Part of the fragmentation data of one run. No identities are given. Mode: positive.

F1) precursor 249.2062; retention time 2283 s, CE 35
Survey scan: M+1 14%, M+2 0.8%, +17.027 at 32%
# > 60 %
173.0789
# 25–60 %
115.0633
# 5–25 %
117.0729 / 231.0514
# ≤ 5 %
191.1514

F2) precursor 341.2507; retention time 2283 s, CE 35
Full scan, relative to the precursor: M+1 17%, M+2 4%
# > 60 %
323.2496
# ≤ 5 %
247.2980

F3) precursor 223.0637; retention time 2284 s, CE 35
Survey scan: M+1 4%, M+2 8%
# > 60 %
207.0451
# 5–25 %
208.9890

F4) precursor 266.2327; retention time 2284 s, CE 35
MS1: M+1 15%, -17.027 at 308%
# > 60 %
249.0460
# 25–60 %
250.9994
# 5–25 %
235.0568 / 238.1384 / 248.2651 / 257.1851
# ≤ 5 %
174.1548

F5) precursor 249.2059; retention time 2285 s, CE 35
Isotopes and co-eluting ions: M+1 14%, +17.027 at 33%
# > 60 %
173.0020
# 5–25 %
115.0256
# ≤ 5 %
100.9715 / 175.0329 / 190.9772 / 231.1373

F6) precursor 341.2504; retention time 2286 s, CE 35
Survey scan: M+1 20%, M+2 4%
# > 60 %
323.2278
# ≤ 5 %
247.2969

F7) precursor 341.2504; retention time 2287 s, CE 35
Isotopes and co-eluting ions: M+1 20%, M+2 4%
# > 60 %
325.1801

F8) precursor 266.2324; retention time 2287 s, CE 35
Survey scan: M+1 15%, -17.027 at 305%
# > 60 %
249.1088
# 25–60 %
248.0672 / 250.9106
# 5–25 %
209.7961 / 219.9888
# ≤ 5 %
224.8669

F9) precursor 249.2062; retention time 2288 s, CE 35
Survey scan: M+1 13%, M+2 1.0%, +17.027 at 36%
# > 60 %
173.0846
# 25–60 %
114.8893
# 5–25 %
100.9912 / 117.1107 / 231.1807
# ≤ 5 %
175.1134 / 191.1724

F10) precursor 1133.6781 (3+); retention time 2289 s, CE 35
# > 60 %
796.9677 / 988.0963 / 1023.8312 / 1080.2646 / 1650.4076
# 25–60 %
1115.6230 / 1169.2830 / 1172.2806 / 1240.5200 / 1353.5405 / 1384.9274 / 1424.3617 / 1537.3938 / 1749.3723

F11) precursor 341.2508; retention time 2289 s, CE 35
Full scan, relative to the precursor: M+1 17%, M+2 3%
# > 60 %
323.3056
# 5–25 %
247.2892

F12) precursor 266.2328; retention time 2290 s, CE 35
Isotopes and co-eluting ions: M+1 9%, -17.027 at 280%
# > 60 %
249.0746
# 25–60 %
251.0463
# 5–25 %
150.9546 / 207.2632 / 224.2023
# ≤ 5 %
174.1502 / 184.1443 / 208.2123

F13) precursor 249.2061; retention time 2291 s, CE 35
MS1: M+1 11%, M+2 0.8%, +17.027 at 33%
# > 60 %
172.9858
# 25–60 %
115.0226
# 5–25 %
117.0809 / 174.9906 / 230.8652
# ≤ 5 %
190.9657 / 207.0709

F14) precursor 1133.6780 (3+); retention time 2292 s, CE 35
# > 60 %
797.0490
# 25–60 %
753.5408 / 825.6552 / 931.8108 / 988.2106 / 1023.6578 / 1080.3225 / 1169.2644 / 1240.2024 / 1424.4191 / 1650.4585 / 1749.6273 / 1806.4573 / 1893.6526

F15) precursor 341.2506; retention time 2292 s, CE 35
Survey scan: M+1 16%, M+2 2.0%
# > 60 %
323.2571
# 5–25 %
247.2446

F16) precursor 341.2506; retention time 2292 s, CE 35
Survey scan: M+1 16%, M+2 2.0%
# > 60 %
325.2526

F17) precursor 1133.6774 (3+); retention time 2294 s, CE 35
# > 60 %
753.7862 / 797.0841 / 797.7195 / 825.8076 / 988.3464 / 1023.8706
# 25–60 %
931.8604 / 1080.3787 / 1424.4364 / 1650.5128 / 1749.5717 / 1750.6083 / 1806.4821 / 1807.5663

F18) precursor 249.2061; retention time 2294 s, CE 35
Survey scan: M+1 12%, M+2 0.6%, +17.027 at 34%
# > 60 %
172.9560
# 25–60 %
114.9149
# 5–25 %
101.0066 / 117.1018 / 230.9960
# ≤ 5 %
175.1116

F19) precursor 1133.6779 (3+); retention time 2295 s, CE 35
# > 60 %
1080.0928
# 25–60 %
631.1646 / 816.6576
# 5–25 %
796.8826 / 995.2917 / 1023.6094 / 1056.4529 / 1172.3403 / 1239.0466 / 1240.2283 / 1318.9889 / 1328.5514 / 1489.9065 / 1749.1262

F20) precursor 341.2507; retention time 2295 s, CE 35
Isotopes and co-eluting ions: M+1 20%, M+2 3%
# > 60 %
323.2165
# ≤ 5 %
247.3025

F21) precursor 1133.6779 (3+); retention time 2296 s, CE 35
# > 60 %
753.7418 / 796.9995 / 797.6031 / 825.5984 / 931.8141 / 988.8794
# 25–60 %
826.3726 / 875.2828 / 988.1440 / 1023.6204 / 1024.3413 / 1080.2218 / 1240.3137 / 1749.6018

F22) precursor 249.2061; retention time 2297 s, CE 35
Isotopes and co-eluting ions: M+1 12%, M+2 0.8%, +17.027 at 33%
# > 60 %
173.0517
# 25–60 %
115.0103
# 5–25 %
117.0176 / 175.0793 / 231.0103
# ≤ 5 %
101.1376

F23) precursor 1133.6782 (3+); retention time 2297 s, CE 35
# > 60 %
753.7078 / 797.0087 / 797.6171 / 1023.9148 / 1080.4133
# 25–60 %
825.4629 / 826.0775 / 931.8102 / 988.8340 / 1172.5670 / 1240.3501 / 1353.4012 / 1537.6917 / 1750.0201

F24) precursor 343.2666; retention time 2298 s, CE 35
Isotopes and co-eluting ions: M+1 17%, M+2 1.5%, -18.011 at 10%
# > 60 %
325.1604

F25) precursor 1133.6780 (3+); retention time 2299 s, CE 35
# > 60 %
797.2915
# 25–60 %
754.1633 / 825.6344 / 826.3212 / 931.8735 / 988.3322 / 1023.8445 / 1080.4924 / 1806.4808
# 5–25 %
753.4940 / 798.3251 / 1172.9343 / 1424.3582 / 1807.5670

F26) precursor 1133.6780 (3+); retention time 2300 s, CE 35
# > 60 %
825.6283 / 1056.2939 / 1080.0938 / 1115.1625 / 1240.5759 / 1749.8098
# 25–60 %
796.9663 / 875.0514 / 931.5643 / 1089.7981 / 1115.8270 / 1172.3831 / 1424.5756 / 1805.6725

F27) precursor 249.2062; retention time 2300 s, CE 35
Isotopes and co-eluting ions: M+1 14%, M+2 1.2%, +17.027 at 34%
# > 60 %
173.0691
# 25–60 %
115.0985
# 5–25 %
117.0890 / 175.0672 / 231.0837

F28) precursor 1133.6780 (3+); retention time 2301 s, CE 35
# > 60 %
797.3064
# 25–60 %
753.7496 / 825.4523 / 826.2183 / 932.2913 / 988.8088 / 1023.9225 / 1080.7000 / 1172.7354 / 1749.6829 / 1750.5510 / 1807.5388
# 5–25 %
798.0575 / 1651.4984

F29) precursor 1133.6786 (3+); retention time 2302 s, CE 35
# > 60 %
797.2842
# 25–60 %
826.2716 / 931.8611 / 988.4037 / 1023.9036
# 5–25 %
753.5286 / 754.2428 / 825.5555 / 875.4048 / 1080.1167 / 1353.3494 / 1749.8580 / 1806.4830 / 1807.5592

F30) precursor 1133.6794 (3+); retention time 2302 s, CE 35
# > 60 %
797.2258
# 25–60 %
753.8040 / 825.7571 / 875.3407 / 988.3708 / 1080.4178 / 1172.4009 / 1650.6644 / 1749.6292 / 1750.4957 / 1807.3248
# 5–25 %
932.1578 / 1024.3120 / 1424.4139

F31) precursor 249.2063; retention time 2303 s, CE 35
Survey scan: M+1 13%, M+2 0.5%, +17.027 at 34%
# > 60 %
172.9358
# 25–60 %
114.9245
# 5–25 %
116.9025 / 175.0645 / 230.9820

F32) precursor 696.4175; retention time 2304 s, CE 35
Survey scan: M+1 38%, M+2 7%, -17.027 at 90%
# > 60 %
597.4343 / 598.4984
# 25–60 %
499.3522 / 678.0620
# 5–25 %
297.3014 / 337.1149 / 354.7919 / 458.7959 / 583.4813 / 649.9027 / 661.2872 / 677.1605 / 678.8410 / 679.4572

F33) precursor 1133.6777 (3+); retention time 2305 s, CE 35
# > 60 %
753.7158 / 797.0052 / 797.7697 / 825.7946 / 988.3518 / 1080.3768
# 25–60 %
875.3528 / 931.5693 / 932.3325 / 1023.5507 / 1024.2314 / 1424.3756 / 1650.6613 / 1749.6007

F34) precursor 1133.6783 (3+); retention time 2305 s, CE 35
# > 60 %
753.6669 / 797.0079 / 825.7321 / 988.3361 / 1023.9486
# 25–60 %
797.7831 / 875.2596 / 1080.5167 / 1172.6877 / 1353.3444 / 1424.3933 / 1651.5897 / 1749.7303 / 1806.7009

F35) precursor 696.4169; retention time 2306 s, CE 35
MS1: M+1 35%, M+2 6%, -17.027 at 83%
# > 60 %
597.8609 / 598.6342
# 25–60 %
677.1453 / 678.2113
# 5–25 %
443.4709 / 499.5580 / 523.8729 / 584.2712 / 586.2900 / 640.1399 / 651.4714 / 659.7448 / 667.1603 / 679.1218

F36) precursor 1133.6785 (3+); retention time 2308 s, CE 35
# > 60 %
797.0682 / 797.7589 / 931.9725 / 988.4155 / 1023.9049
# 25–60 %
754.1746 / 825.5411 / 826.2642 / 875.3557 / 1080.9045 / 1172.7042 / 1424.3961 / 1749.7076 / 1806.6580

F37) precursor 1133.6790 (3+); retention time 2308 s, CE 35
# > 60 %
797.0029 / 797.7056 / 825.7457
# 25–60 %
753.8037 / 875.3298 / 931.6093 / 988.0662 / 988.6705 / 1024.2386 / 1080.5005 / 1240.2678 / 1424.4419 / 1650.4570 / 1806.5968

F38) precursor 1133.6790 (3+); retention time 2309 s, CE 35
# > 60 %
797.3158 / 798.2617 / 825.8915 / 826.8063 / 989.2322 / 1024.4019
# 25–60 %
753.7202 / 754.6091 / 932.7471 / 1081.4395 / 1172.9506 / 1173.9524 / 1751.6619 / 1807.3812

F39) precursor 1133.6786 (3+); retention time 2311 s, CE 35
# > 60 %
753.7339 / 797.0243 / 797.8182 / 988.3396 / 1023.8641
# 25–60 %
825.5225 / 826.2543 / 875.2603 / 931.8302 / 1080.4211 / 1172.5525 / 1424.4169 / 1749.6277 / 1807.5348

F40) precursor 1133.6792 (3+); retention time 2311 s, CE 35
# > 60 %
797.3397
# 25–60 %
753.6740 / 825.7417 / 931.8617 / 988.5093 / 1023.8855 / 1080.8124 / 1650.5278
# 5–25 %
1424.3669 / 1651.6448 / 1749.5668 / 1750.6077 / 1806.4843 / 1807.6018

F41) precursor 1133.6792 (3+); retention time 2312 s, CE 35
# > 60 %
797.3480 / 798.1561 / 826.1720 / 988.7107 / 1081.4937
# 25–60 %
753.8635 / 754.7784 / 932.5624 / 1023.9010 / 1024.6003 / 1116.4684 / 1241.4568 / 1750.6316 / 1808.6576

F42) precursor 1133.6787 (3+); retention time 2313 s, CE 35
# > 60 %
753.7498 / 796.9826 / 797.7953 / 988.3628
# 25–60 %
825.5845 / 826.3040 / 875.2963 / 931.8051 / 1023.8248 / 1080.4187 / 1172.6035 / 1240.3159 / 1806.5681 / 1807.5612

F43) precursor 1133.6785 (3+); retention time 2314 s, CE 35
# > 60 %
796.9485 / 816.6497 / 1080.1550 / 1115.4918 / 1749.7678
# 25–60 %
1113.9226 / 1114.8877 / 1169.7693 / 1240.4120 / 1310.9912 / 1650.1019 / 1750.3754 / 1893.8749
# 5–25 %
1097.4486

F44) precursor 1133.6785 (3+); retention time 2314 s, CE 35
# > 60 %
753.7802 / 797.7162 / 825.7626 / 988.7987
# 25–60 %
797.0026 / 875.7180 / 931.8849 / 1024.3379 / 1080.5212 / 1424.3571 / 1425.4542 / 1650.5844 / 1750.6506 / 1807.7981

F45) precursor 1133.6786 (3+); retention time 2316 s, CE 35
# > 60 %
796.9786 / 797.7422 / 825.7181
# 25–60 %
753.4620 / 754.0806 / 875.3954 / 932.2864 / 988.9122 / 1023.8962 / 1080.8811 / 1650.7119 / 1749.5533 / 1806.4114 / 1807.5145

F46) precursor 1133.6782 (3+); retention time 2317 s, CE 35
# > 60 %
797.2985 / 1240.6572 / 1424.5735
# 25–60 %
753.6091 / 988.0566 / 1079.9988 / 1650.8112 / 1805.2844
# 5–25 %
744.3117 / 931.9143 / 1026.9316 / 1055.6952 / 1537.4691 / 1893.7638

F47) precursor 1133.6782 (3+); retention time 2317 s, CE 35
# > 60 %
797.6614 / 826.0071
# 25–60 %
754.1926 / 797.0345 / 875.3530 / 932.2611 / 988.4016 / 1023.9602 / 1080.5088 / 1116.4080 / 1240.2839 / 1749.6879 / 1750.7360 / 1807.6213

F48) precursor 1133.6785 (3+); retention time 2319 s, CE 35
# > 60 %
797.2642
# 25–60 %
754.2337 / 825.4739 / 826.2388 / 931.8374 / 988.3197 / 1023.8837
# 5–25 %
753.4661 / 798.1517 / 1424.4260 / 1650.5076 / 1749.5240 / 1806.5870 / 1807.5530

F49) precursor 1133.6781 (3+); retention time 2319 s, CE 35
# > 60 %
796.8948 / 816.7601 / 931.7261 / 1115.6794 / 1240.0356 / 1749.6801
# 25–60 %
631.2491 / 744.0939 / 829.8025 / 1014.9211 / 1169.2430 / 1434.3318 / 1650.5138 / 1806.5880

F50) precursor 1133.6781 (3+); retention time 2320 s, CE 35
# > 60 %
797.3527
# 25–60 %
753.7173 / 826.2020 / 932.0685 / 988.8010 / 1024.2869 / 1081.1073 / 1750.6647
# 5–25 %
875.4532 / 1172.6866 / 1424.3851 / 1651.5817 / 1806.5564 / 1807.5150

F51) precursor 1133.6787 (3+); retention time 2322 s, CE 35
# > 60 %
753.7183 / 797.0343 / 797.7269 / 825.7935 / 988.2233 / 1024.2560
# 25–60 %
875.3198 / 931.5789 / 932.3796 / 988.9813 / 1080.4514 / 1424.3827 / 1806.5569 / 1807.6149

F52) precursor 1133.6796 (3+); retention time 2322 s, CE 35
# > 60 %
797.0250 / 797.6554 / 825.7754 / 931.8217 / 1024.0386
# 25–60 %
753.5162 / 875.2712 / 988.0793 / 988.7090 / 1080.8645 / 1650.5707 / 1749.7278 / 1806.4840 / 1807.5828

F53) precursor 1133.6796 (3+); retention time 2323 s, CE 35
# > 60 %
797.3789 / 798.1697 / 1024.8630
# 25–60 %
817.2166 / 826.5128 / 932.2993 / 1023.9954 / 1081.3337 / 1116.5089 / 1172.7729 / 1651.1268 / 1750.9830 / 1751.8300 / 1808.0974

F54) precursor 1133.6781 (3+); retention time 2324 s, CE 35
# > 60 %
797.2583
# 25–60 %
754.1364 / 825.5724 / 826.2955 / 931.7921 / 988.5743 / 1023.8517 / 1080.7612
# 5–25 %
1116.2327 / 1240.3352 / 1424.4084 / 1651.6178 / 1749.5541 / 1750.7042

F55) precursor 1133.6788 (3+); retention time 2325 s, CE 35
# > 60 %
797.2802
# 25–60 %
753.7084 / 825.8120 / 931.8425 / 988.4208 / 1023.6187 / 1080.7509
# 5–25 %
1024.2979 / 1172.5884 / 1240.3169 / 1424.4261 / 1749.6121 / 1750.5858 / 1807.6259

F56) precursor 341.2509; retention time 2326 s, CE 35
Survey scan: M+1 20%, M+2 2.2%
# > 60 %
323.2185

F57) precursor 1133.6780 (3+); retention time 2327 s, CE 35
# > 60 %
797.0459 / 797.7603 / 988.3484 / 1080.9321
# 25–60 %
753.5668 / 754.1771 / 825.5796 / 826.2032 / 875.2640 / 931.8246 / 1023.6147 / 1024.2263 / 1424.3302 / 1650.7213

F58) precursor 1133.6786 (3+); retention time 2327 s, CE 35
# > 60 %
753.7468 / 796.9889 / 797.6606 / 825.7872 / 988.3301 / 1023.8743 / 1080.5555
# 25–60 %
875.3911 / 931.8170 / 1353.3129 / 1424.5188 / 1650.5264 / 1749.6525 / 1807.0779

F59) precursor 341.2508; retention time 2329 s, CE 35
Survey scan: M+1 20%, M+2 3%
# > 60 %
323.2242
# ≤ 5 %
247.2482

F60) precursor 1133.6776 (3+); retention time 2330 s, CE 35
# > 60 %
797.2745
# 25–60 %
825.5431 / 826.2959 / 988.7711 / 1024.2914 / 1080.8766 / 1806.5021 / 1807.6718
# 5–25 %
798.1971 / 931.6394 / 932.3468 / 1424.4106 / 1651.6200 / 1749.7019

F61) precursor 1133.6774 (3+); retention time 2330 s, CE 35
# > 60 %
931.6600 / 988.2740 / 1023.5186 / 1353.5724
# 25–60 %
725.1115 / 816.8508 / 933.1034 / 1104.8712 / 1240.4811 / 1329.1459 / 1423.9995 / 1537.6578 / 1805.2444 / 1806.0958

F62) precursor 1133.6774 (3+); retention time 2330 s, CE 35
# > 60 %
797.3630
# 25–60 %
754.1222 / 825.8024 / 988.7080 / 1024.3569 / 1080.5215 / 1750.6633 / 1807.6705
# 5–25 %
932.2855 / 1353.6327 / 1425.3920 / 1651.6078 / 1749.5559 / 1806.6222

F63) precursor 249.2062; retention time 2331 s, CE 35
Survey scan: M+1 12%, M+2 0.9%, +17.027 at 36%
# > 60 %
172.9887
# 25–60 %
114.8525
# 5–25 %
116.8838 / 119.0519 / 175.1457 / 231.1024

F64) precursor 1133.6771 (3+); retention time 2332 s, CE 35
# > 60 %
797.0029 / 797.7001
# 25–60 %
753.7433 / 825.5048 / 826.2234 / 875.2826 / 931.8019 / 988.7034 / 1023.8354 / 1024.7008 / 1080.9583 / 1172.9226 / 1749.7123 / 1806.4576

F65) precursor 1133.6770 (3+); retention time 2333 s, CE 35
# > 60 %
797.0006 / 987.9390 / 1172.2118 / 1328.1857 / 1424.4525 / 1749.5251 / 1806.5680 / 1893.9115
# 25–60 %
753.4697 / 931.4238 / 1026.8455 / 1385.3208 / 1650.5596 / 1651.2050

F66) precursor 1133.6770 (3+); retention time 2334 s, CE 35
# > 60 %
797.3203
# 25–60 %
753.7891 / 825.7887 / 875.4014 / 931.9918 / 988.4104 / 1023.9478 / 1080.4878 / 1651.7272
# 5–25 %
798.2423 / 1353.2286 / 1424.3790 / 1750.5533 / 1807.5061

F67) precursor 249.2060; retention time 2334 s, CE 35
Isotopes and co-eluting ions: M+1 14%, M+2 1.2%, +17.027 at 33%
# > 60 %
173.1866
# 25–60 %
115.0306
# 5–25 %
101.0231 / 113.0432 / 117.1110 / 175.0585 / 190.9450 / 230.8826

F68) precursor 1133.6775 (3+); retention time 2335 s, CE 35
# > 60 %
797.0598 / 797.8087 / 825.7727 / 1024.3779
# 25–60 %
753.4929 / 875.3622 / 931.8264 / 988.1859 / 988.8086 / 1080.4655 / 1353.3926 / 1749.6720 / 1806.4554 / 1807.5289

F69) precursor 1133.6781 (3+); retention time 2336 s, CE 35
# > 60 %
797.2810
# 25–60 %
753.7618 / 825.5764 / 931.8311 / 988.6478 / 1024.3059 / 1080.7854
# 5–25 %
1023.6493 / 1172.4629 / 1650.5372 / 1651.5706 / 1749.6681 / 1806.5289 / 1807.6061

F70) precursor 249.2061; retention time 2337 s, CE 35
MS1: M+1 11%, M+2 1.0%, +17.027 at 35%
# > 60 %
172.9736
# 25–60 %
115.0068
# 5–25 %
101.0678 / 117.0616 / 231.0994

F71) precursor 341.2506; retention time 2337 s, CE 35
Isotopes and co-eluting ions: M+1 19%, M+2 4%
# > 60 %
323.2590
# ≤ 5 %
247.2039

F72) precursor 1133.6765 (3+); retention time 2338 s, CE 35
# > 60 %
753.7587 / 796.9895 / 797.6977 / 825.8179 / 988.3511 / 1080.3875
# 25–60 %
932.2429 / 1024.2811 / 1172.4684 / 1240.3333 / 1424.5311 / 1650.6899 / 1750.6722 / 1806.4769

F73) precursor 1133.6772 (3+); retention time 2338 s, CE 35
# > 60 %
797.2575 / 988.4565
# 25–60 %
753.7448 / 825.7632 / 932.2780 / 1080.3759 / 1749.5413 / 1750.6835 / 1807.4783
# 5–25 %
1023.6372 / 1115.9050 / 1172.6184 / 1424.4288 / 1650.5292

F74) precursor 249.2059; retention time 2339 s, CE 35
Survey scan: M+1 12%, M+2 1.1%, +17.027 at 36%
# > 60 %
173.0711
# 25–60 %
114.9887
# 5–25 %
101.0327 / 117.1312 / 174.9121 / 231.1481

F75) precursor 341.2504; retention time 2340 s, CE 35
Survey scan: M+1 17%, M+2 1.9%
# > 60 %
323.2109
# ≤ 5 %
247.3083

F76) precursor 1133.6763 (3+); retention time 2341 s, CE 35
# > 60 %
796.9780 / 797.7216 / 988.3315 / 1024.3127
# 25–60 %
753.4853 / 754.3085 / 825.4811 / 826.1748 / 932.2589 / 1080.3540 / 1172.5920 / 1240.2854 / 1424.3203 / 1806.6000

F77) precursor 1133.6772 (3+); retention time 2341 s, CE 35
# > 60 %
797.2673 / 825.8198 / 1023.8888
# 25–60 %
753.6625 / 875.3624 / 931.9004 / 988.8032 / 1080.7097 / 1650.6322 / 1749.6036 / 1750.6243 / 1806.5520 / 1807.5963
# 5–25 %
988.1384

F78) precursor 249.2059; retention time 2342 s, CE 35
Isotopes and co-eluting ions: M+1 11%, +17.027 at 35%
# > 60 %
173.1835
# 25–60 %
115.0445
# 5–25 %
174.8505 / 230.9876
# ≤ 5 %
100.9655 / 135.0160 / 208.1958

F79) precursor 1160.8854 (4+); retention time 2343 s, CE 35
# > 60 %
1381.7832 / 1470.7426
# 25–60 %
609.2618 / 1070.3262 / 1102.9496 / 1214.5327 / 1267.3995 / 1282.3718 / 1432.8516 / 1901.1598
# 5–25 %
930.4874 / 938.6986 / 1288.8152 / 1464.4305

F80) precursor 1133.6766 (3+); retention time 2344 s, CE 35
# > 60 %
753.7554 / 797.0210 / 797.8326 / 826.2603 / 1081.1523
# 25–60 %
825.4941 / 931.8262 / 988.0839 / 988.7024 / 1023.6215 / 1024.4501 / 1650.6362 / 1806.4264 / 1807.5778

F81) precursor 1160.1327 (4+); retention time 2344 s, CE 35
# > 60 %
1103.3511 / 1134.5840 / 1399.6639 / 1427.2499 / 1432.5717 / 1470.7435 / 1901.6146
# 25–60 %
1086.9087 / 1105.5273 / 1186.2346 / 1381.2748 / 1381.9379 / 1473.7845 / 1992.5759

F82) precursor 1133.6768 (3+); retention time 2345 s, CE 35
# > 60 %
797.0497 / 1023.5562
# 25–60 %
816.5366 / 825.6642 / 1169.3999 / 1328.6444 / 1353.4844 / 1650.1953 / 1651.0544 / 1806.9816
# 5–25 %
725.0758 / 1115.5696 / 1240.7805 / 1749.6852

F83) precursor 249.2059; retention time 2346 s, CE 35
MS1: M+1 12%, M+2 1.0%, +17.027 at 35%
# > 60 %
173.0391
# 5–25 %
100.9669 / 115.1345 / 231.1645

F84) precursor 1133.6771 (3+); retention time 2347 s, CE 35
# > 60 %
797.2527
# 25–60 %
754.2574 / 825.7979 / 932.3059 / 988.5537 / 1024.2922 / 1080.9148 / 1749.6324 / 1807.4890
# 5–25 %
753.5025 / 875.3257 / 931.5680 / 1240.3884 / 1750.7102

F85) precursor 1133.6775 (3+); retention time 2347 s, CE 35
# > 60 %
753.7504 / 796.9522 / 797.5644 / 825.7811 / 931.8243 / 988.4326 / 1023.9448 / 1080.5736
# 25–60 %
875.3793 / 1115.9998 / 1424.5031 / 1650.5812 / 1750.7096 / 1806.5867

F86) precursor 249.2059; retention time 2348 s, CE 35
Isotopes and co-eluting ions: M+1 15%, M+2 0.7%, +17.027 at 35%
# > 60 %
173.2260
# 25–60 %
114.8896
# 5–25 %
117.1163 / 174.9802 / 208.0890 / 230.9121
# ≤ 5 %
151.1138 / 189.1890

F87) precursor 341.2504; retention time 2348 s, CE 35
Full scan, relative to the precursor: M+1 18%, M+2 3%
# > 60 %
323.1848

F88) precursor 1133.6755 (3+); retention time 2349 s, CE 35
# > 60 %
797.2422
# 25–60 %
753.7261 / 825.7743 / 931.8317 / 988.3462 / 1024.4847 / 1080.9729 / 1172.5974
# 5–25 %
798.2295 / 1023.5681 / 1650.6588 / 1749.6984 / 1806.6205 / 1807.6326

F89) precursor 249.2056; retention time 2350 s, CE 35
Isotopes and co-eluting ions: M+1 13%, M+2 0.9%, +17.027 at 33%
# > 60 %
173.1367
# 5–25 %
115.1043 / 117.1115 / 208.2415 / 231.2029
# ≤ 5 %
175.1181

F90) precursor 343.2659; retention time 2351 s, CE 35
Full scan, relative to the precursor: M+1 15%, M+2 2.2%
# > 60 %
325.1539

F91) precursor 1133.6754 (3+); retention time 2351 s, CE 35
# > 60 %
825.4962 / 1240.4934 / 1650.4161
# 25–60 %
874.9603 / 1023.6996 / 1056.3538 / 1080.2701 / 1169.3468 / 1172.3423 / 1329.6512 / 1353.4124 / 1424.4720 / 1462.5533 / 1749.6029

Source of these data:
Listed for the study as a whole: Physcomitrium patens, blank sample
Instrument: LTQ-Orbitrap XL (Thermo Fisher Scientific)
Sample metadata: treatment: control; organism: Physcomitrium patens; tissue: gametophore; strain: Gransden
Title: Physcomitrella patens metabolite analysis using stable isotopes
Accession: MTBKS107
